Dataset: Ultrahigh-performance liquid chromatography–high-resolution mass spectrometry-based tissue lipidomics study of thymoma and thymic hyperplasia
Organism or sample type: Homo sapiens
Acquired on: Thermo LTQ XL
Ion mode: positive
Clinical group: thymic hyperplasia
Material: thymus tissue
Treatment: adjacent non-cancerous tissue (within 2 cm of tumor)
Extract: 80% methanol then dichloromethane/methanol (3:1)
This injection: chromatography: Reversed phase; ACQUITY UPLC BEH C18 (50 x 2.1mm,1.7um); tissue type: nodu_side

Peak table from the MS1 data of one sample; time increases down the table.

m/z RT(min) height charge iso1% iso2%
603.438 7.85 1.2e4 - - -
744.619 7.85 1.0e4 - - -
1068.776 7.85 8.7e3 1 63 -
775.554 7.85 8.2e3 - - -
680.511 7.87 5.1e4 1 48 -
680.460 7.87 4.8e4 1 43 -
708.543 7.87 2.2e4 1 50 -
708.490 7.87 1.9e4 - - -
384.358 7.87 1.6e4 - - -
732.495 7.87 1.2e4 - - -
666.463 7.87 9.6e3 - - -
587.464 7.87 8.5e3 - - -
742.606 7.87 8.4e3 - - -
680.571 7.87 7.9e3 - - -
428.337 7.87 7.2e3 - - -
1000.786 7.88 4.0e4 1 56 20
658.540 7.88 2.3e4 1 55 -
607.379 7.88 1.6e4 1 58 -
552.305 7.88 1.2e4 - - -
610.541 7.88 1.1e4 - - -
904.561 7.88 8.0e3 - - -
844.620 7.88 8.0e3 - - -
736.507 7.88 7.9e3 - - -
111.091 7.90 1.1e4 - - -
706.514 7.90 1.1e4 - - -
794.582 7.90 1.1e4 - - -
909.544 7.90 8.7e3 - - -
702.588 7.90 7.4e3 - - -
205.075 7.90 7.2e3 - - -
174.160 7.91 5.8e4 - - -
100.512 7.91 4.3e4 - - -
495.233 7.91 2.0e4 - - -
680.394 7.91 9.3e3 - - -
797.626 7.91 8.1e3 - - -
1092.854 7.91 7.4e3 - - -
406.329 7.93 5.3e4 - - -
862.631 7.93 4.2e4 1 56 16
719.606 7.93 2.4e4 1 53 -
551.305 7.93 2.3e4 - - -
768.687 7.93 9.7e3 - - -
1049.801 7.93 8.3e3 - - -
130.159 7.93 7.5e3 - - -
125.986 7.94 2.1e4 - - -
339.345 7.94 1.6e4 - - -
384.360 7.94 1.2e4 - - -
818.568 7.94 9.8e3 - - -
840.576 7.94 9.8e3 - - -
682.504 7.94 9.3e3 - - -
151.035 7.94 8.4e3 - - -
457.435 7.94 7.9e3 - - -
115.123 7.94 7.9e3 - - -
607.369 7.96 1.5e4 - - -
768.619 7.98 8.0e3 - - -
684.556 7.98 7.2e3 - - -
608.524 7.99 7.2e4 1 31 -
116.143 7.99 2.2e4 - - -
561.504 7.99 2.1e4 - - -
943.839 7.99 1.2e4 1 67 -
538.480 8.01 9.8e3 - - -
538.554 8.01 7.6e3 - - -
921.857 8.02 4.1e4 1 58 21
794.570 8.02 1.4e4 - - -
746.530 8.02 1.4e4 1 41 -
704.558 8.02 1.1e4 - - -
318.300 8.02 7.9e3 - - -
560.501 8.04 8.1e4 - - -
1098.012 8.04 6.5e4 1 72 21
576.474 8.05 2.1e4 1 44 -
700.499 8.08 1.5e4 - - -
189.097 8.08 9.5e3 - - -
734.397 8.10 2.2e4 3 149 -
742.591 8.10 2.0e4 - - -
552.307 8.10 1.7e4 - - -
778.563 8.10 1.4e4 - - -
746.061 8.10 1.3e4 - - -
756.550 8.11 8.3e4 1 54 -
752.559 8.11 7.0e4 1 42 10
734.470 8.11 6.0e4 1 34 -
734.679 8.11 5.8e4 1 41 -
734.664 8.11 5.5e4 1 43 -
734.455 8.11 5.2e4 1 34 -
734.479 8.11 4.7e4 1 43 -
772.523 8.11 3.5e4 1 51 -
200.174 8.11 2.9e4 - - -
735.455 8.11 2.9e4 - - -
840.563 8.11 2.5e4 - - -
734.344 8.11 2.3e4 2 83 -
734.332 8.11 2.0e4 3 210 -
495.222 8.11 1.8e4 - - -
736.889 8.11 1.5e4 - - -
734.888 8.11 1.2e4 2 91 -
733.567 8.11 1.1e4 - - -
734.262 8.11 1.0e4 - - -
735.039 8.11 9.7e3 3 146 -
734.226 8.11 9.6e3 - - -
734.960 8.11 9.6e3 - - -
796.627 8.11 9.5e3 - - -
736.855 8.11 9.4e3 - - -
735.049 8.11 8.5e3 3 129 -
734.500 8.13 7.1e4 1 73 -
